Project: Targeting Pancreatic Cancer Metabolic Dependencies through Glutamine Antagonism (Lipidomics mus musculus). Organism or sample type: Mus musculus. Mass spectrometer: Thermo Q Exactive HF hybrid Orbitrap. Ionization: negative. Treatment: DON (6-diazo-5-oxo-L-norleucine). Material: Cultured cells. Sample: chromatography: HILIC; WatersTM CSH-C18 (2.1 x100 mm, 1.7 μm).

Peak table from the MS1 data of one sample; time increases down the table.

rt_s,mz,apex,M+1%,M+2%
1172,449.214,2.8e4,-,-
1172,504.245,2.8e4,-,-
1172,475.230,2.7e4,-,-
1172,491.250,2.7e4,-,-
1172,352.177,2.7e4,-,-
1172,517.277,2.6e4,-,-
1172,382.187,2.6e4,-,-
1172,431.203,2.5e4,-,-
1172,513.256,2.5e4,-,-
1172,446.251,2.5e4,-,-
1172,473.287,2.5e4,-,-
1172,503.261,2.4e4,-,-
1172,428.265,2.4e4,-,-
1172,399.203,2.4e4,-,-
1172,525.255,2.3e4,-,-
1172,427.245,2.3e4,-,-
1172,381.203,2.2e4,-,-
1172,533.272,2.2e4,-,-
1172,546.292,2.2e4,-,-
1172,470.224,2.2e4,-,-
1173,437.214,1.7e4,-,-
1173,353.209,1.7e4,-,-
1175,381.167,1.6e4,-,-
1181,491.360,1.9e4,32,-
1181,419.320,7.9e3,-,-
1181,449.313,7.2e3,-,-
1181,454.256,6.3e3,-,-
1183,377.273,3.1e4,21,-
1183,494.106,1.0e4,-,-
1183,381.109,9.7e3,-,-
1183,443.276,8.9e3,-,-
1183,382.199,8.1e3,-,-
1183,387.250,7.8e3,-,-
1183,400.246,7.4e3,-,-
1183,379.224,6.7e3,-,-
1183,486.282,6.6e3,-,-
1183,487.303,6.3e3,-,-
1183,453.261,6.2e3,-,-
1183,436.245,6.1e3,-,-
1184,512.799,1.3e4,-,-
1184,497.813,1.2e4,34,-
1184,354.204,1.1e4,-,-
1184,492.109,1.1e4,-,-
1184,378.204,9.7e3,-,-
1184,384.214,8.7e3,-,-
1184,426.261,7.5e3,-,-
1184,370.235,7.1e3,-,-
1184,423.251,6.2e3,-,-
1184,467.276,5.9e3,-,-
1184,499.277,5.9e3,-,-
1185,366.203,1.2e4,-,-
1185,352.188,1.0e4,-,-
1185,367.224,1.0e4,-,-
1185,382.235,1.0e4,-,-
1185,368.219,1.0e4,-,-
1185,386.230,9.5e3,-,-
1185,380.219,9.4e3,-,-
1185,356.219,9.0e3,-,-
1185,412.246,9.0e3,-,-
1185,428.240,8.9e3,-,-
1185,381.240,8.9e3,-,-
1185,424.246,8.3e3,-,-
1185,456.272,8.2e3,-,-
1185,364.188,8.0e3,-,-
1185,455.277,7.6e3,-,-
1185,379.109,7.4e3,-,-
1185,470.287,7.4e3,-,-
1185,438.261,7.3e3,-,-
1185,392.220,7.3e3,-,-
1185,444.271,7.2e3,-,-
1185,401.266,7.1e3,-,-
1185,374.230,6.9e3,-,-
1185,413.266,6.9e3,-,-
1185,468.272,6.8e3,-,-
1185,422.230,6.7e3,-,-
1185,500.298,6.6e3,-,-
1185,352.224,6.3e3,-,-
1185,414.261,6.3e3,-,-
1185,358.198,6.1e3,-,-
1185,460.266,6.1e3,-,-
1185,529.313,6.1e3,-,-
1185,428.277,5.8e3,-,-
1187,511.828,4.4e4,12,-
1187,509.833,7.8e3,-,-
